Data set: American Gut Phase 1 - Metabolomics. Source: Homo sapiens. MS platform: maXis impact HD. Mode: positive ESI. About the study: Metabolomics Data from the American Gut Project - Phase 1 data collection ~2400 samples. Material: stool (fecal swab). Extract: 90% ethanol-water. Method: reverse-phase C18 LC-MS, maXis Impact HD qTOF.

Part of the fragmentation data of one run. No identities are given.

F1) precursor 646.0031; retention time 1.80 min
644.0101:100 643.8984:3 457.6864:3 420.7701:2 619.2690:2 245.0689:2

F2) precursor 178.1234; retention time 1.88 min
178.1204:100 119.0475:12 104.0086:10 125.0194:8 149.0128:7 136.9309:7 158.9600:6 135.9493:6 109.0605:5 131.9886:5

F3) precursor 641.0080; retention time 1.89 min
641.0007:100 602.0172:85 540.0306:26 596.4451:22 637.9816:21 146.9781:20 188.0037:20 621.9417:20 290.9350:19 349.0265:19

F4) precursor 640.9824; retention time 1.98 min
602.0114:100 582.0063:40 544.9999:38 625.2567:32 376.9324:30 424.2642:26 630.9929:24 198.8914:23 246.0004:23 522.0268:23

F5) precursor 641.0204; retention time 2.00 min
416.9578:100 386.3751:80 602.0128:68 318.7321:62 535.9389:61 567.0398:59 247.9336:57 324.8932:57 547.5076:54 586.8550:50

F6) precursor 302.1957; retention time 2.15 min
302.1989:100 102.0896:22 133.0838:14 155.0052:12 202.9912:12 84.0817:11 169.9985:10 253.1728:10 103.0854:9 279.9974:9

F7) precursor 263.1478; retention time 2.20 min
261.1302:100 86.0945:50 132.0996:36 87.0991:35 199.1100:30 84.0421:29 131.0536:20 216.8900:18 133.1055:14 172.9919:14

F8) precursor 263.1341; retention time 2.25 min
261.1299:100 248.0369:6 187.0656:6 150.9738:6 222.0372:5 162.0887:4 205.0564:4 240.8960:3 168.1020:3 183.0318:3

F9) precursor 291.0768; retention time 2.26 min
289.0876:100 291.0735:48 231.0796:14 196.0365:9 195.0516:8 120.0875:7 246.9368:7 256.9499:7 267.0658:6 127.0371:6

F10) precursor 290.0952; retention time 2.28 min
290.0931:100 247.0410:39 271.1203:37 90.9807:35 246.1358:34 147.0758:30 188.9483:29 261.0765:29 155.0472:28 273.1100:28

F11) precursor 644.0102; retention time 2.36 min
644.0137:100 641.0092:35 602.0270:23 603.0331:11 321.0500:10 601.9697:7 641.4975:7 642.0090:7 197.1290:6 214.9948:6

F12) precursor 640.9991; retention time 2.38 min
641.0037:100 602.0286:56 568.8484:26 549.0844:23 295.1451:20 355.0185:20 626.1216:19 521.1278:18 296.9341:16 518.0015:16
